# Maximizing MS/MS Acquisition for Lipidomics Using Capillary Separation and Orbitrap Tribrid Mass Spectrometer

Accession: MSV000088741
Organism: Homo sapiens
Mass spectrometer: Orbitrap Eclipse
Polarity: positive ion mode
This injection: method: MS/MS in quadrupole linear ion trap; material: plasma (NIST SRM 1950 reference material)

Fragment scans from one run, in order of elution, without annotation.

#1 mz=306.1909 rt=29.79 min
99.099; 1000
288.170; 282
73.030; 257
56.954; 158
113.148; 134
70.914; 88
165.067; 71
270.273; 68
252.182; 66
235.938; 66
134.060; 65
158.947; 63
134.897; 63
109.098; 58
278.169; 51
86.044; 51
161.810; 51
216.991; 49
228.167; 47
227.232; 46
177.945; 46
58.070; 45
214.977; 44
163.965; 44
148.914; 42
112.149; 40
69.098; 40
81.993; 39
110.111; 39
146.940; 35
172.055; 35
153.058; 35
141.055; 34
200.190; 34
225.022; 32
198.001; 31

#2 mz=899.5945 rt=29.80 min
840.690; 1000
716.643; 818
184.058; 179
283.915; 171
146.961; 167
86.095; 162
284.236; 124
839.714; 107
715.619; 99
694.883; 94
266.935; 75
694.560; 75
616.716; 71
598.694; 68
841.275; 68
95.057; 49
81.089; 43
863.649; 39
786.388; 38
185.084; 27
103.981; 27
135.020; 24
635.403; 23
648.509; 23
324.893; 22
106.984; 21

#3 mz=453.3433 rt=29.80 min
435.329; 1000
209.088; 323
210.125; 257
95.083; 247
336.115; 198
417.348; 148
340.218; 129
109.108; 111
68.911; 105
124.985; 93
100.019; 88
227.080; 85
57.010; 85
411.021; 80
83.104; 77
343.128; 77
142.127; 71
149.168; 66
436.175; 65
239.162; 61
326.147; 61
70.882; 59
182.064; 55
327.250; 51
123.961; 50
369.393; 50
179.144; 48
119.065; 45
385.749; 45
89.109; 44
182.869; 43
395.035; 39
121.052; 38
354.733; 37
325.826; 36
197.010; 36

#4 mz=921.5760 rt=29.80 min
305.971; 1000
921.576; 156
104.077; 135
184.088; 74
206.236; 59
744.773; 57
744.470; 49
903.842; 42
636.585; 41
146.933; 41
86.114; 39
102.112; 37

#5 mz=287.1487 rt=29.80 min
287.148; 1000
99.076; 559
68.970; 509
111.098; 490
269.153; 418
55.007; 166
123.106; 165
83.103; 158
163.015; 158
81.054; 155
125.043; 141
270.993; 134
108.984; 128
159.059; 119
149.054; 115
199.087; 112
56.895; 112
143.011; 108
258.932; 105
244.999; 105
171.124; 104
97.082; 102
161.142; 99
147.003; 97
174.864; 92
135.096; 91
72.956; 85
70.991; 84
227.138; 82
62.909; 81
231.126; 74
156.929; 71
201.120; 63
185.047; 58
133.093; 57
129.059; 57

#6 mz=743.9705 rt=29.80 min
184.070; 1000
286.309; 637
185.097; 134
604.565; 54
513.838; 37
622.741; 36
540.916; 33
527.806; 23
125.082; 21

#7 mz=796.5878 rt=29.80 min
184.052; 1000
738.624; 154
185.017; 136
614.654; 55
592.622; 44
146.966; 29

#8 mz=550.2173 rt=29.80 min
384.720; 1000
426.823; 517
468.889; 302
240.109; 265
497.290; 236
239.158; 232
240.938; 160
223.049; 160
441.160; 154
222.045; 144
300.939; 138
221.090; 137
225.039; 132
356.790; 129
227.032; 122
510.887; 114
225.928; 99
227.997; 94
356.405; 94
302.147; 92
296.165; 88
298.120; 88
372.183; 86
371.085; 82
299.942; 77
242.114; 72
297.226; 71
385.324; 70
440.181; 70
148.913; 59
355.797; 57
496.400; 55
355.272; 52
370.179; 51
168.963; 47
535.304; 47

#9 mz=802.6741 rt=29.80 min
184.053; 1000
185.009; 321
186.046; 201
86.118; 54
187.054; 25

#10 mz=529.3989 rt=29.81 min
184.039; 1000
104.098; 686
529.391; 508
511.409; 156
346.266; 48
102.066; 47
86.048; 46

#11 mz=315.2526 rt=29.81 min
139.069; 1000
203.118; 837
121.089; 588
148.966; 498
91.042; 394
56.973; 342
185.115; 338
54.947; 319
81.032; 312
71.028; 302
226.106; 290
92.027; 262
224.999; 207
97.102; 206
227.057; 205
151.020; 179
186.998; 155
149.949; 137
83.096; 110
111.089; 109
82.071; 104
95.083; 97
159.138; 94
157.069; 92
104.965; 76
147.064; 71
255.315; 71
297.275; 71
131.016; 67
231.142; 59
66.951; 55
55.960; 55
132.993; 50
172.956; 50
296.957; 49
101.009; 49

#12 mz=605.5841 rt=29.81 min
495.332; 1000
572.600; 322
551.400; 310
439.270; 270
347.389; 176
300.290; 154
299.369; 106
346.318; 102
301.281; 76
383.146; 40
571.611; 27
494.875; 22

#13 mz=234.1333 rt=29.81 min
217.061; 1000
173.034; 979
154.958; 792
111.002; 526
44.906; 163
54.924; 152
129.043; 142
83.050; 126
101.036; 124
198.949; 122
56.939; 109
99.040; 95
89.042; 91
147.103; 88
70.913; 83
42.955; 81
122.128; 71
206.220; 66
85.042; 57
117.017; 43
178.923; 41
178.103; 40
68.999; 37
192.072; 32
97.083; 32
119.097; 32
121.117; 31
126.997; 29
215.896; 29
150.028; 28
131.134; 28
204.113; 25
58.060; 25
145.115; 22
162.882; 21
124.037; 20

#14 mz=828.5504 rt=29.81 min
184.049; 1000
645.497; 193
185.045; 187
186.034; 117
769.424; 59
146.975; 31
187.003; 21
125.022; 20

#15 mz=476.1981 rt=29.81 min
372.171; 1000
227.071; 956
302.016; 831
142.101; 746
298.024; 702
221.052; 654
239.097; 606
242.122; 598
222.014; 565
167.042; 551
151.015; 494
300.194; 468
301.178; 419
149.065; 411
240.192; 399
228.070; 365
297.035; 363
223.078; 362
283.986; 356
168.064; 323
149.945; 292
224.005; 281
202.035; 270
97.111; 270
334.695; 265
371.178; 254
300.804; 233
72.976; 222
88.006; 212
296.072; 210
226.052; 210
168.918; 208
241.053; 206
298.899; 202
56.908; 197
224.898; 195

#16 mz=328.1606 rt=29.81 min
238.975; 1000
221.071; 829
225.112; 381
98.929; 179
224.754; 103
153.854; 65
56.980; 63
226.920; 60
73.050; 52
111.045; 48
233.842; 46
251.113; 46
232.989; 41
171.951; 38
85.050; 38
83.104; 37
229.050; 36
310.336; 32
275.320; 31
174.933; 30
293.268; 30
265.049; 28
238.274; 28
234.172; 27
286.125; 27
137.026; 24
240.250; 23
71.018; 22
243.992; 22
241.095; 21

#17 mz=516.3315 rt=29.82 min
102.107; 1000
355.291; 500
119.025; 208
327.251; 121
56.946; 97
498.470; 97
415.110; 69
403.141; 62
369.227; 59
404.091; 58
397.303; 58
365.788; 52
403.482; 47
127.101; 47
100.027; 41
103.065; 40
108.974; 39
277.201; 38
285.015; 37
285.323; 35
370.030; 34
499.374; 32
334.049; 32
414.343; 31
410.127; 29
385.346; 27
95.132; 25
231.186; 25
163.959; 23
460.106; 23
68.899; 23
351.085; 22
135.006; 22
485.145; 21
258.320; 21
447.005; 21

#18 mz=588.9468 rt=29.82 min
440.888; 1000
371.822; 815
399.083; 794
346.312; 501
357.109; 499
482.945; 429
413.880; 322
455.870; 292
570.436; 244
440.147; 219
373.759; 199
397.697; 180
95.122; 173
481.911; 163
498.123; 154
372.700; 141
456.757; 139
455.502; 135
425.063; 120
412.427; 119
299.212; 116
414.221; 116
504.878; 115
357.705; 108
439.680; 106
570.806; 102
372.272; 98
242.075; 94
546.671; 94
555.248; 92
569.517; 89
413.489; 88
398.141; 83
356.049; 82
413.007; 80
428.706; 78

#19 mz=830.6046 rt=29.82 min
184.050; 1000
647.507; 201
185.041; 122
86.075; 61
771.539; 57
146.842; 34
625.594; 23
385.246; 22
124.962; 21

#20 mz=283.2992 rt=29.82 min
142.099; 1000
88.016; 394
54.980; 128
56.950; 28

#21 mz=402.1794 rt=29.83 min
99.107; 1000
226.034; 954
225.052; 930
296.079; 907
239.962; 760
238.901; 579
222.133; 572
299.967; 415
221.030; 399
314.060; 383
171.184; 307
100.004; 298
295.084; 281
149.022; 220
227.022; 187
167.025; 182
72.979; 173
149.979; 150
228.001; 133
90.995; 119
313.261; 107
299.041; 105
185.022; 89
129.104; 78
385.350; 67
168.065; 60
284.233; 50
282.030; 44
92.072; 42
156.972; 41
81.065; 40
268.923; 37
229.804; 33
202.113; 31
347.234; 30
55.014; 30

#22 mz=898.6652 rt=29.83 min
183.995; 1000
841.696; 271
717.710; 192
86.018; 77
146.967; 60
695.656; 38
840.690; 33
716.643; 27
125.006; 21
283.927; 21

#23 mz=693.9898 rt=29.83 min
551.991; 1000
509.962; 402
384.763; 385
525.026; 339
467.844; 332
425.892; 293
383.716; 228
634.189; 208
510.774; 186
483.052; 180
633.799; 171
426.797; 163
468.793; 154
511.173; 150
440.919; 149
584.045; 139
483.727; 127
515.009; 120
95.042; 117
496.897; 116
97.068; 109
355.919; 109
441.859; 104
81.041; 103
427.169; 103
397.917; 85
484.103; 82
542.955; 76
398.938; 76
370.452; 75
356.807; 73
556.847; 72
550.965; 71
400.105; 70
426.298; 69
513.774; 68

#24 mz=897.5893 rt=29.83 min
184.047; 1000
283.987; 472
104.008; 464
86.112; 395
838.609; 384
147.149; 354
714.403; 290
632.504; 213
714.756; 209
802.494; 183
95.003; 146
838.150; 146
262.040; 141
632.919; 130
812.526; 116
879.387; 99
299.905; 95
627.593; 95
96.062; 94
863.536; 88
321.980; 88
743.421; 87
820.654; 84
655.653; 74
578.444; 73
646.573; 73
600.672; 70
731.217; 68
525.209; 65
192.003; 65
279.869; 64
163.211; 64
550.139; 64
753.515; 63
166.205; 63
607.577; 63

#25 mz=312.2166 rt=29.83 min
239.979; 1000
222.063; 977
57.019; 822
239.056; 568
226.053; 441
221.110; 438
249.174; 431
225.054; 303
72.974; 226
267.193; 195
277.172; 182
149.063; 159
91.053; 152
121.025; 120
165.142; 115
91.948; 114
95.094; 107
133.032; 104
82.994; 103
193.150; 88
71.035; 85
111.057; 81
151.125; 77
58.972; 72
119.117; 71
163.001; 70
171.019; 68
123.084; 66
136.946; 62
74.039; 61
183.080; 60
228.102; 58
294.156; 56
203.152; 56
169.088; 56
68.955; 52

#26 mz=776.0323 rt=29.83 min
184.036; 1000
184.978; 357
186.070; 215
512.968; 113
544.895; 79
470.888; 73
516.861; 73
581.071; 71
607.987; 68
428.707; 65
717.778; 57
718.099; 54
528.995; 51
86.075; 49
386.769; 46
485.728; 36
124.993; 29
469.670; 26
104.110; 26
443.754; 25
401.806; 25
142.145; 25
511.951; 23
761.524; 23
566.068; 23
593.987; 23
572.438; 21
579.823; 20

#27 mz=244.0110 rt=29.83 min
163.020; 1000
161.025; 889
99.071; 871
144.927; 834
54.994; 759
84.026; 577
83.040; 550
95.086; 438
217.085; 393
227.166; 364
118.888; 357
175.004; 335
189.240; 331
55.890; 324
56.961; 321
72.981; 319
185.102; 305
203.018; 305
147.015; 296
219.109; 288
86.120; 275
111.108; 227
157.043; 209
93.074; 201
171.014; 189
121.070; 187
107.131; 182
143.078; 180
117.006; 177
68.948; 167
124.928; 160
133.066; 155
216.243; 151
97.086; 150
100.939; 149
125.828; 141

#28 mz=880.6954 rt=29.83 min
184.067; 1000
185.121; 383
185.987; 286
603.614; 69
86.080; 63
305.849; 56
187.038; 53
104.106; 34
125.114; 28
87.051; 25

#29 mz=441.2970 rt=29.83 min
98.994; 1000
352.096; 377
381.306; 131
385.194; 98
95.090; 98
158.930; 96
109.099; 48
423.391; 45
81.060; 43
111.077; 43
83.093; 38
341.298; 38
171.015; 34
328.943; 34
328.113; 32
315.143; 30
135.055; 30
151.072; 29
181.038; 28
97.110; 27
203.081; 26
352.856; 25
137.119; 25
265.051; 25
68.942; 23
215.909; 22
383.974; 22

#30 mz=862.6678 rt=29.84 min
184.056; 1000
803.644; 374
264.205; 145
86.110; 128
679.611; 121
163.025; 49
146.945; 47
641.672; 27
502.457; 25
678.623; 22
185.101; 21

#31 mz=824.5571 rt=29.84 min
183.966; 1000
538.481; 29

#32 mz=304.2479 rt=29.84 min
111.111; 1000
68.959; 322
99.010; 153
113.086; 141
199.095; 105
143.128; 64
70.999; 46
135.121; 41
142.124; 41
215.106; 39
212.261; 37
276.148; 34
81.050; 34
286.100; 34
215.881; 30
56.999; 29
73.091; 29
185.111; 28
150.003; 26
83.085; 25
91.008; 25
107.950; 24
74.012; 23
160.109; 22
124.154; 22
258.003; 22
175.016; 21

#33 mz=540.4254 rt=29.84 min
340.364; 1000
123.146; 211
283.279; 186
104.036; 166
133.070; 162
284.790; 134
301.096; 132
302.960; 112
202.141; 105
105.120; 101
101.997; 91
284.099; 88
505.525; 77
487.484; 76
419.106; 68
85.071; 67
440.146; 67
81.012; 65
89.037; 62
340.984; 60
83.090; 53
72.903; 51
151.013; 50
506.867; 49
440.527; 47
83.984; 44
416.345; 42
522.571; 36
309.282; 36
441.412; 36
109.074; 34
515.475; 33
240.869; 32
476.906; 31
267.206; 29
476.261; 29

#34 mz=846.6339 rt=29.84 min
184.059; 1000
789.620; 346
665.679; 186
146.968; 61
788.665; 46
643.716; 39
664.636; 34
125.020; 23

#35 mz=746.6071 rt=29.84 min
184.125; 1000
185.094; 182
606.589; 92
86.051; 39
623.524; 35
287.263; 34
286.259; 24
491.377; 22

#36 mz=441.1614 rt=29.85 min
99.040; 1000
352.199; 344
381.309; 188
158.934; 141
329.122; 121
356.815; 104
385.174; 96
265.214; 87
95.029; 81
315.179; 70
81.031; 62
108.985; 61
68.970; 54
181.075; 51
110.978; 49
123.048; 49
71.031; 47
341.180; 47
370.919; 46
384.283; 45
327.906; 41
398.761; 40
398.078; 35
100.945; 35
153.006; 34
97.097; 34
199.049; 32
120.990; 30
202.164; 27
85.019; 26
340.270; 25
285.270; 22
171.066; 22
371.240; 22

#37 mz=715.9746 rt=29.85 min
510.952; 1000
426.787; 941
384.732; 856
468.861; 599
606.023; 530
578.856; 508
542.907; 380
441.965; 371
563.966; 345
483.902; 309
514.690; 303
399.724; 258
591.911; 222
495.912; 201
515.046; 184
400.752; 174
536.864; 164
564.760; 160
356.996; 155
550.117; 132
515.809; 123
521.770; 118
425.891; 103
479.713; 100
478.866; 95
442.755; 94
579.287; 94
484.901; 89
592.279; 89
425.521; 83
398.745; 78
538.056; 78
371.713; 77
482.714; 75
537.657; 69
578.387; 66

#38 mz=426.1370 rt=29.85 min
355.747; 1000
228.938; 300
383.898; 232
271.089; 218
284.779; 147
70.982; 135
270.756; 123
101.049; 122
349.170; 90
369.856; 87
56.967; 86
110.086; 76
184.135; 74
85.094; 72
327.044; 58
268.158; 52
355.001; 51
123.152; 46
94.972; 45
356.924; 45
133.141; 44
99.017; 42
409.405; 41
218.878; 40
139.050; 40
348.052; 38
408.388; 37
384.280; 37
246.912; 35
58.983; 35
109.074; 32
201.972; 31
84.082; 31
385.984; 29
201.022; 29
157.044; 28

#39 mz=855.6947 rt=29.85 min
184.080; 1000
673.536; 324
797.614; 158
86.056; 98
185.085; 98
620.507; 48
124.976; 32
651.642; 32
146.948; 31
385.312; 21

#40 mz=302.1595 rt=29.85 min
98.985; 1000
212.972; 201
202.040; 109
102.122; 100
54.986; 93
141.098; 63
163.121; 58
56.993; 56
94.916; 56
248.957; 45
267.203; 44
123.139; 44
81.045; 43
284.023; 36
107.088; 36
151.129; 32
105.035; 32
85.004; 32
69.028; 31
67.050; 30
57.926; 27
181.085; 25
256.164; 25
133.021; 25
131.910; 24
93.040; 23
101.055; 21
111.042; 21
109.142; 20
145.163; 20
148.910; 20
